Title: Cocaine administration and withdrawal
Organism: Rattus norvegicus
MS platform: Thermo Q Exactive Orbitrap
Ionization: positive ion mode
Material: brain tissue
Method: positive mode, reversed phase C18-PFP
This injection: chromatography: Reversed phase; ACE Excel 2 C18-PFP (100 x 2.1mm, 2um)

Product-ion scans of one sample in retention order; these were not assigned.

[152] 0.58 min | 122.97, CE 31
- dominant, >30%: 81.23	95.17
- intermediate, 5-30%: 67.18	79.19	122.74	57.23	96.11	94.08	99.71
- minor, <5%: 105.04	103.17	107.13	104.25	67.83	113.22	79.97	106.18	114.08	76.29

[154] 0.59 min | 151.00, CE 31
- dominant, >30%: 107.17	123.15	133.03	132.01	127.21	124.19	109.18
- intermediate, 5-30%: 122.29	134.09	131.33	102.97	118.12	106.07	130.07	121.42	104.12
- minor, <5%: 93.19	105.26	119.06	135.18	108.11	116.94

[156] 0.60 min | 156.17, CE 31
- dominant, >30%: 110.11
- minor, <5%: 111.09	95.19

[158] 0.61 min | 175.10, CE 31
- dominant, >30%: 158.14	157.15	116.06	60.12	130.11
- intermediate, 5-30%: 70.18	112.11
- minor, <5%: 114.20	140.09	72.17	159.20	113.11	133.21

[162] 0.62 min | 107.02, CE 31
- dominant, >30%: 107.06	89.12
- intermediate, 5-30%: 79.28	91.28	60.21	90.13	86.20
- minor, <5%: 81.21

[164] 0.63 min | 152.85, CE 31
- dominant, >30%: 121.03	108.48	136.08
- intermediate, 5-30%: 111.21	107.05	85.02	117.12	135.07	125.36	80.81	96.16	109.20	95.32	116.34

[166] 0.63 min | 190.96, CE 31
- dominant, >30%: 122.93

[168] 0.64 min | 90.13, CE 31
- dominant, >30%: 72.11

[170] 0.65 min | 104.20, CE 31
- dominant, >30%: 60.11	104.12
- intermediate, 5-30%: 58.24	61.12
- minor, <5%: 76.14	86.14	87.21

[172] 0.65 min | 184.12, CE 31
- dominant, >30%: 86.14
- intermediate, 5-30%: 124.99	60.19
- minor, <5%: 87.21	166.08	71.09	104.08

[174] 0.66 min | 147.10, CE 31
- dominant, >30%: 130.05
- minor, <5%: 101.19

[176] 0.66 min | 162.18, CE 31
- dominant, >30%: 103.16	60.13
- intermediate, 5-30%: 102.11	85.06
- minor, <5%: 104.13	61.23	162.20

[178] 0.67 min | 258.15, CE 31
- dominant, >30%: 104.15
- minor, <5%: 105.19

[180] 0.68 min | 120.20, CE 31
- dominant, >30%: 102.12	74.09
- minor, <5%: 103.01

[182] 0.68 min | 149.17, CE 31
- dominant, >30%: 130.08
- intermediate, 5-30%: 102.10	131.10
- minor, <5%: 103.14	84.09

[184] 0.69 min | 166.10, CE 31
- dominant, >30%: 75.05	149.04	74.12
- intermediate, 5-30%: 147.92	56.21	131.02
- minor, <5%: 102.09	120.10	100.20

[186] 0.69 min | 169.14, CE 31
- dominant, >30%: 78.12	152.09	74.16	151.08
- intermediate, 5-30%: 77.09	56.20	134.18
- minor, <5%: 102.19	75.10	149.99	123.09	132.96	76.10	141.10	100.17

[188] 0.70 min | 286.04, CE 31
- dominant, >30%: 267.99
- minor, <5%: 90.14	170.10

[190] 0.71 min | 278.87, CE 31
- dominant, >30%: 260.93
- intermediate, 5-30%: 243.04
- minor, <5%: 225.07	204.77	180.05	244.11	221.20	181.05	149.15

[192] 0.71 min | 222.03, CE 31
- dominant, >30%: 204.05
- minor, <5%: 186.17

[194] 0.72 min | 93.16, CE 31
- dominant, >30%: 75.21
- intermediate, 5-30%: 57.15

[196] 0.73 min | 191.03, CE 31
- dominant, >30%: 93.06
- intermediate, 5-30%: 99.01	75.08
- minor, <5%: 57.11

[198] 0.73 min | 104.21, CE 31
- dominant, >30%: 86.05
- intermediate, 5-30%: 58.17

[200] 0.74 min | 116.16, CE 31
- dominant, >30%: 70.10
- minor, <5%: 71.09	116.00

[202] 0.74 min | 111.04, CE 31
- dominant, >30%: 68.96	82.06
- intermediate, 5-30%: 83.17	84.25	66.15	93.08

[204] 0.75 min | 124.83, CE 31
- dominant, >30%: 97.09	107.15	106.13	81.11	96.31
- intermediate, 5-30%: 82.28	68.11	95.49	69.06	84.27	108.17	78.96	109.22	80.13	67.29	78.21	105.46
- minor, <5%: 83.21	88.18	99.06

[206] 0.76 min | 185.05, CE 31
- dominant, >30%: 93.14
- intermediate, 5-30%: 86.25	167.15	110.12	139.12	125.08
- minor, <5%: 165.96	75.17	157.19	156.11	138.21	60.15	149.07	85.63	57.16	71.17	111.07	124.43	87.19	167.97

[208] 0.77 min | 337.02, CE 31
- dominant, >30%: 116.10	221.98
- intermediate, 5-30%: 319.05
- minor, <5%: 204.14	262.01	261.00	173.12	237.96	263.15

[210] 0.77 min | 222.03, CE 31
- dominant, >30%: 204.16

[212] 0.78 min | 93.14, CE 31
- dominant, >30%: 75.18
- intermediate, 5-30%: 57.11

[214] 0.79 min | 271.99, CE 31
- dominant, >30%: 254.89
- intermediate, 5-30%: 93.15

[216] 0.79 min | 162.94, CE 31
- dominant, >30%: 107.08	144.09	145.07	117.16
- intermediate, 5-30%: 89.12	116.19	127.03	103.09	60.13	101.00	102.10	147.06	121.11
- minor, <5%: 135.13	105.06	57.12	149.09	146.14	131.01	134.05	85.14	73.08

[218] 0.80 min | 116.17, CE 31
- dominant, >30%: 70.10
- minor, <5%: 71.11	116.17

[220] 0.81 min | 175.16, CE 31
- dominant, >30%: 112.08	129.02
- intermediate, 5-30%: 157.08
- minor, <5%: 70.18	115.18	158.20	139.95	116.08	113.15

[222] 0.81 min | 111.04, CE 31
- dominant, >30%: 83.01	93.08	69.10
- intermediate, 5-30%: 67.20	111.12	68.16	55.18	94.11
- minor, <5%: 84.16	65.11	80.27	81.26

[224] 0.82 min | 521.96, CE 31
- dominant, >30%: 486.74	324.92
- intermediate, 5-30%: 485.95	504.61
- minor, <5%: 342.84	484.92	342.02

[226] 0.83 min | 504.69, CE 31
- dominant, >30%: 324.94	486.44
- intermediate, 5-30%: 487.17	341.85	343.06	427.38	482.08	456.89	376.27
- minor, <5%: 237.05	417.31	469.24	162.46	358.38	223.24	383.30	429.49	288.40	264.88	227.84	460.33	461.03

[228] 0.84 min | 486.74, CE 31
- dominant, >30%: 324.95	469.31
- intermediate, 5-30%: 235.23	288.88	451.15	467.12	224.20	156.27	399.03	163.04	145.19	394.10	379.32	468.13	246.35	440.76	221.46	275.28	416.48	152.31	427.36	395.20

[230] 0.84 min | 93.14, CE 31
- dominant, >30%: 75.17
- intermediate, 5-30%: 57.14

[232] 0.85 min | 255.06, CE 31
- dominant, >30%: 123.06

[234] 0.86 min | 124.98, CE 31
- dominant, >30%: 97.19	107.18	81.17	106.45	96.18
- intermediate, 5-30%: 69.18	125.02	82.08	83.12	68.15	93.25	95.51
- minor, <5%: 98.27	108.22	115.79	72.31	79.28	57.35	115.13	89.08

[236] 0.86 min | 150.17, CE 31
- dominant, >30%: 132.06	150.15	131.23	123.20
- intermediate, 5-30%: 133.11	122.26	121.11	103.16	102.22	104.20	134.09	105.15
- minor, <5%: 79.04	117.05	109.16	106.58	108.29	107.25	114.00	134.93	112.93	74.24

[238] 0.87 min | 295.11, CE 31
- dominant, >30%: 166.04
- minor, <5%: 149.11	277.10	232.11	278.15

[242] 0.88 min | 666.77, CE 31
- dominant, >30%: 648.11	323.92	443.25	239.97	354.58	444.56	499.18	481.31	576.47	464.27
- intermediate, 5-30%: 428.62	402.77	539.29	549.96	607.37	514.37	649.57	533.54	531.33	459.28	636.60	631.11

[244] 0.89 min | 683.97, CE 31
- dominant, >30%: 486.38	324.98	528.06	341.17	648.56	487.18	538.34	358.56	653.46	554.26	511.19	399.04
- intermediate, 5-30%: 352.97	429.15	656.41	269.30	270.82	400.19	355.31	564.51	382.34	335.42

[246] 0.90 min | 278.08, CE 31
- dominant, >30%: 260.17

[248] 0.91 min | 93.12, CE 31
- dominant, >30%: 75.15
- intermediate, 5-30%: 57.11

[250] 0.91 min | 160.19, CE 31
- dominant, >30%: 101.07	60.11
- intermediate, 5-30%: 83.03
- minor, <5%: 102.12	142.09	55.19	61.21	143.05	114.17	160.18

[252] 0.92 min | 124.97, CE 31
- dominant, >30%: 107.08	97.15	81.06
- intermediate, 5-30%: 105.96	68.06	108.16	69.10	96.17	83.18	82.10	125.18	79.24	84.08	57.14	109.12	80.15	98.05
- minor, <5%: 95.08	67.17	110.20	102.65	116.06

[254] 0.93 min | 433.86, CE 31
- dominant, >30%: 416.99	254.89	416.35	325.02
- intermediate, 5-30%: 415.41
- minor, <5%: 423.92	189.97	320.96	345.24	304.97	359.15	373.01	366.26	342.06	245.15	322.23	288.15	341.03	335.12	306.98	274.29	271.19

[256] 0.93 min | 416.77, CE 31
- dominant, >30%: 398.01	394.33	399.09	254.83	354.41	123.13	244.13	360.91
- intermediate, 5-30%: 318.14	262.04	163.02	219.07	365.80	271.92	343.38	286.14	353.25	329.05	370.04	356.97	406.66	355.26

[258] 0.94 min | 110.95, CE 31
- dominant, >30%: 93.09	83.17
- intermediate, 5-30%: 69.19	111.07	82.36	67.12	68.12	55.15	94.23
- minor, <5%: 94.95	81.16

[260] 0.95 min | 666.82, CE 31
- dominant, >30%: 644.13	634.68	470.07	541.33	429.28	561.17	645.11	567.65	485.72	503.85
- intermediate, 5-30%: 601.71

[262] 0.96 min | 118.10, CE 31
- dominant, >30%: 72.12

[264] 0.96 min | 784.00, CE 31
- dominant, >30%: 324.91	486.67
- intermediate, 5-30%: 648.79	485.87	288.92	271.00	504.60	666.89
- minor, <5%: 342.64	450.48	484.79	241.10

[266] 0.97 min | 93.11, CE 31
- dominant, >30%: 75.08
- intermediate, 5-30%: 57.26
- minor, <5%: 77.14	59.13

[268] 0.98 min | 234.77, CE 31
- dominant, >30%: 118.11
- intermediate, 5-30%: 217.09	179.17	216.21	191.18	162.98	189.10	190.10	207.04	161.92	203.90	193.27
- minor, <5%: 188.45	72.23	95.33	123.19	217.97	204.91	205.89	147.02	182.55	172.11

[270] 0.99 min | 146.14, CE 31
- dominant, >30%: 128.13	87.09	104.09	129.04
- intermediate, 5-30%: 86.15	60.18	127.17
- minor, <5%: 85.30	146.25	105.17	111.15	88.20	130.10	99.15

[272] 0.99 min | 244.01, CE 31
- dominant, >30%: 112.07

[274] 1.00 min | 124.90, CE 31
- dominant, >30%: 107.09	97.14
- intermediate, 5-30%: 96.14	106.09	69.11	82.15	68.05	108.03	80.55	81.19	79.08	125.22	109.16	83.20
- minor, <5%: 98.23	93.27	95.08	117.20	84.10	70.95	99.27	70.14
